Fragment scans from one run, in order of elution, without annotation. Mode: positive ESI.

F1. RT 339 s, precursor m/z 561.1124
mz,intensity
75.0425,1
226.0400,2
300.0640,1
339.0725,2
363.9838,1
378.9410,2
437.8760,1
547.1152,2
559.1378,4
561.1105,100

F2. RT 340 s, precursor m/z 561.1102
mz,intensity
140.0655,5
162.9272,6
176.9314,5
207.0104,7
221.0182,6
241.1184,6
262.1320,5
301.1399,5
559.1402,9
561.1101,100

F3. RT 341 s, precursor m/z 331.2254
mz,intensity
127.0743,11
133.0651,12
205.9689,15
222.9769,18
228.9278,17
245.0624,11
261.9955,14
270.1323,14
297.0550,11
331.2252,100

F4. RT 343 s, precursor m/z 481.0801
mz,intensity
75.0264,35
135.0617,100
153.0712,45
215.0856,33
343.0012,28
344.9788,27
361.0029,45
386.9929,25
387.9980,20
405.0092,30

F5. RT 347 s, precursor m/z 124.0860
mz,intensity
94.0261,10
124.0872,100

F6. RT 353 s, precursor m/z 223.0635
mz,intensity
146.0126,24
149.0237,55
176.9857,27
190.9923,45
200.9778,24
207.0332,76
208.0332,25
209.0098,100
212.9996,29
223.0654,49

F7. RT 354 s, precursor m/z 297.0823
mz,intensity
190.9999,27
207.0278,27
209.0107,25
225.0408,71
248.9908,26
265.0160,35
266.0179,23
266.9961,89
281.0547,37
283.0306,100

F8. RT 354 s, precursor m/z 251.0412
mz,intensity
91.0596,8
133.0097,7
207.0334,15
209.0140,8
224.0304,7
224.9933,9
225.0433,20
227.0361,7
242.9979,8
251.0417,100

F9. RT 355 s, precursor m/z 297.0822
mz,intensity
191.0005,20
207.0311,20
209.0107,26
225.0429,60
248.9889,25
265.0190,44
266.9984,100
281.0511,74
283.0306,98
284.0295,25

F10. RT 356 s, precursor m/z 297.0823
mz,intensity
209.0154,23
225.0428,71
226.0444,27
227.0222,28
248.9864,44
265.0191,42
267.0012,51
281.0510,85
283.0321,100
284.0284,27

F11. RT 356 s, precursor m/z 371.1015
mz,intensity
91.0556,17
267.0006,31
268.9813,18
281.0501,11
285.0098,67
287.0105,11
299.0613,22
355.0694,100
356.0752,25
357.0689,26

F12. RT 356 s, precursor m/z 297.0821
mz,intensity
191.0016,16
209.0113,16
210.0091,15
225.0427,43
226.0448,26
265.0239,27
267.0016,35
281.0498,100
283.0330,68
284.0298,13

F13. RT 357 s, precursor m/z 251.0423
mz,intensity
131.0268,8
133.0653,9
167.0542,9
167.0932,8
169.9868,11
170.0341,9
182.0071,13
186.0073,11
240.8741,12
251.0405,100

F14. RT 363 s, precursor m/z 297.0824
mz,intensity
190.9989,37
205.0286,29
215.9060,30
225.0462,55
227.0286,47
265.0157,100
266.9979,77
281.0514,77
283.0327,88
288.6832,35

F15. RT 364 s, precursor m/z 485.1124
mz,intensity
271.9789,8
283.0460,7
335.0616,5
369.2341,6
374.0114,7
423.2411,8
424.1870,6
427.1089,6
476.9710,7
485.1147,100

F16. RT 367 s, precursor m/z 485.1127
mz,intensity
219.9294,8
232.8595,7
266.9929,6
285.0208,5
289.0489,5
314.8155,6
332.3776,7
397.3377,6
483.1040,9
485.1106,100

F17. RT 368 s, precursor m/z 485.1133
mz,intensity
267.1146,4
287.0478,4
336.9406,5
350.8641,4
359.0265,8
411.3093,6
436.4824,4
474.8833,4
483.1035,4
485.1141,100

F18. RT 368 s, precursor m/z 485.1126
mz,intensity
82.9430,4
199.8733,5
226.8875,5
269.9667,5
292.9105,5
359.0175,11
362.0270,5
364.2280,5
399.9679,5
485.1139,100

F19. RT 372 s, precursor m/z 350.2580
mz,intensity
109.1003,16
112.0275,27
131.0022,26
223.0486,30
231.1403,67
239.2356,23
240.1468,19
313.2014,15
331.2148,32
350.2593,100

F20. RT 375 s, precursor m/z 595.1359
mz,intensity
223.0638,31
225.0430,52
266.9995,21
281.0497,29
285.0069,13
297.0832,29
299.0608,100
300.0626,33
355.0691,68
356.0720,20

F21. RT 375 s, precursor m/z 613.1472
mz,intensity
223.0648,52
225.0428,77
267.0005,22
281.0526,29
285.0062,23
297.0830,25
299.0619,100
300.0605,38
355.0697,64
356.0671,22

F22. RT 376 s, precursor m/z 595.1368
mz,intensity
207.0297,19
223.0647,40
225.0413,54
267.0023,20
281.0488,30
297.0808,31
299.0621,100
300.0594,26
355.0707,56
356.0716,24

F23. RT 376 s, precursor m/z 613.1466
mz,intensity
223.0622,36
225.0413,60
266.9955,15
281.0511,21
285.0128,15
297.0806,23
299.0609,100
300.0643,18
355.0692,62
371.0982,15

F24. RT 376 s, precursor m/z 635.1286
mz,intensity
225.0495,1
297.0834,1
299.0504,1
299.0764,1
300.0643,1
301.0670,1
355.0726,1
356.0648,1
357.0627,1
635.1302,100

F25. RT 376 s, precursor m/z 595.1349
mz,intensity
225.0398,32
281.0505,25
285.0101,12
297.0791,13
299.0636,100
300.0634,16
301.0587,19
355.0717,34
356.0697,13
371.0986,13

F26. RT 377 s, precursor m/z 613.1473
mz,intensity
207.0334,32
223.0640,36
225.0431,44
266.9982,24
281.0528,23
297.0832,22
299.0624,100
301.0595,17
355.0712,58
356.0684,29

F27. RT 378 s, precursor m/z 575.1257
mz,intensity
223.0638,6
225.0506,5
299.0439,4
325.8168,4
329.1000,5
506.9850,5
531.9991,4
556.4204,4
573.1733,15
575.1244,100

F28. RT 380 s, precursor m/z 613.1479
mz,intensity
207.0322,20
223.0644,46
225.0439,47
266.9996,23
281.0494,24
285.0104,48
297.0807,26
299.0616,90
355.0685,100
356.0733,36

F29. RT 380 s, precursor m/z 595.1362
mz,intensity
207.0330,29
209.0118,13
223.0634,39
225.0447,77
266.9957,24
281.0499,21
297.0789,30
299.0620,100
300.0647,21
355.0674,37

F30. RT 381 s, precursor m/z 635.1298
mz,intensity
225.0362,1
281.0514,1
285.0135,1
297.0792,1
299.0569,1
299.0777,1
355.0733,1
356.0603,1
359.0688,1
635.1287,100

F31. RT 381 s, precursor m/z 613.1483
mz,intensity
223.0641,35
225.0420,27
281.0504,16
285.0097,19
297.0807,27
299.0609,61
355.0705,100
356.0701,38
357.0686,16
371.1049,13

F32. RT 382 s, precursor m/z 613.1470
mz,intensity
223.0635,37
225.0441,21
281.0519,16
285.0100,14
297.0839,28
299.0620,72
355.0698,100
356.0705,28
357.0687,13
371.1020,14

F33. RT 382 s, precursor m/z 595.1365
mz,intensity
207.0326,32
223.0589,41
225.0436,66
268.9781,25
281.0498,37
299.0647,99
355.0685,100
356.0819,29
357.0699,32
371.1051,28

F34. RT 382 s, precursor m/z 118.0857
mz,intensity
76.9353,12
94.9479,12
118.0877,100

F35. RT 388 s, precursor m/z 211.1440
mz,intensity
74.9306,9
84.0793,7
98.0556,10
125.9635,10
138.1255,7
154.0730,12
168.0744,16
171.9668,8
196.0813,9
211.1458,100

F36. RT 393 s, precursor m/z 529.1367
mz,intensity
175.9028,6
184.8837,8
285.0413,5
329.0291,4
431.0483,5
431.0925,17
498.5074,6
501.7380,5
526.1928,6
529.1387,100

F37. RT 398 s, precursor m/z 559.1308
mz,intensity
156.8853,2
223.0637,2
225.0378,1
240.0213,1
282.0526,2
374.0984,2
379.9410,2
557.1357,2
557.1700,3
559.1326,100

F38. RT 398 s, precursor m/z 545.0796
mz,intensity
132.0369,5
152.1046,6
182.9702,7
230.9150,6
395.9879,7
418.9620,5
433.0602,5
498.4942,6
499.0041,6
545.0776,100

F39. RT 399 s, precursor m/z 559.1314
mz,intensity
223.0636,2
225.0590,2
226.0440,1
267.0042,1
301.0596,1
357.0706,2
373.1035,1
374.0963,1
557.1722,1
559.1313,100

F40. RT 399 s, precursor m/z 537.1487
mz,intensity
223.0639,62
225.0416,89
266.9999,31
285.0105,53
299.0634,65
355.0720,100
356.0741,36
357.0681,31
371.1011,86
372.1006,35

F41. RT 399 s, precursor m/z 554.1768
mz,intensity
207.0347,50
209.0111,39
223.0642,100
225.0425,97
266.9958,40
285.0114,30
299.0621,65
355.0700,85
356.0719,35
371.0995,87

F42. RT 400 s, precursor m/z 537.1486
mz,intensity
207.0319,21
223.0635,47
225.0433,68
266.9984,28
285.0099,32
299.0614,39
355.0701,100
356.0704,30
371.1004,65
372.1019,24

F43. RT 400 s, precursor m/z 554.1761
mz,intensity
207.0326,37
223.0631,79
225.0428,100
266.9987,22
281.0514,27
285.0100,29
299.0619,59
355.0701,67
356.0713,20
371.1008,66

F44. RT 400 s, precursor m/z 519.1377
mz,intensity
149.0445,42
167.0560,26
266.9977,12
281.0502,22
299.0619,100
300.0608,21
301.0593,14
344.9742,14
359.0306,14
415.0349,37

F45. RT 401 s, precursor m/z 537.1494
mz,intensity
207.0325,26
223.0635,53
225.0431,71
266.9991,31
285.0094,40
299.0613,48
355.0702,100
356.0708,26
371.1018,61
372.1016,21

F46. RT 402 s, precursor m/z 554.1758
mz,intensity
207.0318,36
223.0633,85
225.0425,100
266.9987,27
281.0513,23
285.0097,27
299.0611,57
355.0697,78
371.1012,79
372.1017,24

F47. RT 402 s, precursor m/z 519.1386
mz,intensity
147.0648,16
149.0450,32
167.0549,25
225.0431,15
281.0510,19
299.0615,100
300.0617,19
344.9762,18
359.0283,16
415.0371,30

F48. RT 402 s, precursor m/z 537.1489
mz,intensity
223.0636,51
225.0431,41
266.9987,16
285.0090,26
299.0617,32
355.0696,100
356.0706,33
357.0681,18
371.1013,72
372.1019,22

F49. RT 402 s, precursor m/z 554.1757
mz,intensity
207.0314,32
223.0635,89
225.0432,100
266.9984,25
281.0514,28
285.0103,37
299.0615,66
355.0703,75
371.1017,80
372.1010,24

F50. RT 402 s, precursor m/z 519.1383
mz,intensity
147.0657,16
149.0444,41
167.0557,27
225.0427,16
281.0504,27
299.0615,100
300.0613,25
301.0584,17
344.9737,18
415.0347,32

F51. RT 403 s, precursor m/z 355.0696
mz,intensity
117.0779,8
178.9638,14
233.0079,8
233.1227,8
256.9330,9
269.0028,8
269.9781,8
285.0089,78
286.0134,13
355.0681,100

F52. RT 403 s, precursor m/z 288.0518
mz,intensity
75.0268,6
188.9776,5
206.9804,8
223.0421,11
223.0653,5
226.0409,6
235.8961,7
260.0430,5
281.0262,5
288.0527,100

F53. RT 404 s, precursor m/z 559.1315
mz,intensity
223.0644,1
224.0617,1
225.0442,1
227.0383,1
299.0652,1
301.0557,1
357.0682,1
371.1039,1
373.1048,1
559.1311,100

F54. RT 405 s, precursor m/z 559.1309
mz,intensity
81.0344,1
209.0183,1
225.0532,3
227.0159,1
227.0383,2
268.9920,1
356.0722,1
373.1037,1
557.1682,1
559.1307,100

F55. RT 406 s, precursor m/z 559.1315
mz,intensity
223.0700,1
224.0645,1
225.0572,1
281.0458,1
299.0846,1
355.0604,1
357.0722,2
374.0854,1
556.1959,1
559.1315,100

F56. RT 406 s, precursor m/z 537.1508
mz,intensity
223.0618,41
225.0425,20
285.0076,27
299.0602,25
355.0703,100
356.0693,31
357.0675,24
371.0978,73
372.1017,21
373.0819,16

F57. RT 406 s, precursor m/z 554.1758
mz,intensity
207.0319,42
223.0640,53
225.0438,92
281.0516,30
299.0579,64
355.0708,62
357.0686,29
371.1001,100
372.0925,36
373.1038,30

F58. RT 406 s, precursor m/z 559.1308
mz,intensity
209.0323,1
223.0658,1
225.0477,2
226.0340,1
301.0562,1
326.0348,1
356.0811,2
373.1128,1
416.9850,1
559.1309,100

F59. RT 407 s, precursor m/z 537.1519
mz,intensity
191.0108,18
223.0667,34
225.0403,74
283.0318,20
285.0080,26
299.0601,48
355.0700,100
356.0687,41
371.1068,67
373.0908,17

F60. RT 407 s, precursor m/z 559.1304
mz,intensity
227.0470,2
267.9987,2
283.0472,2
299.0640,1
301.0640,2
357.0685,4
371.0996,2
546.3625,1
557.1701,1
559.1312,100

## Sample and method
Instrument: maXis
Run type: blank
Method: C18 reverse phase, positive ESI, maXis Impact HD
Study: HMP cultures full set
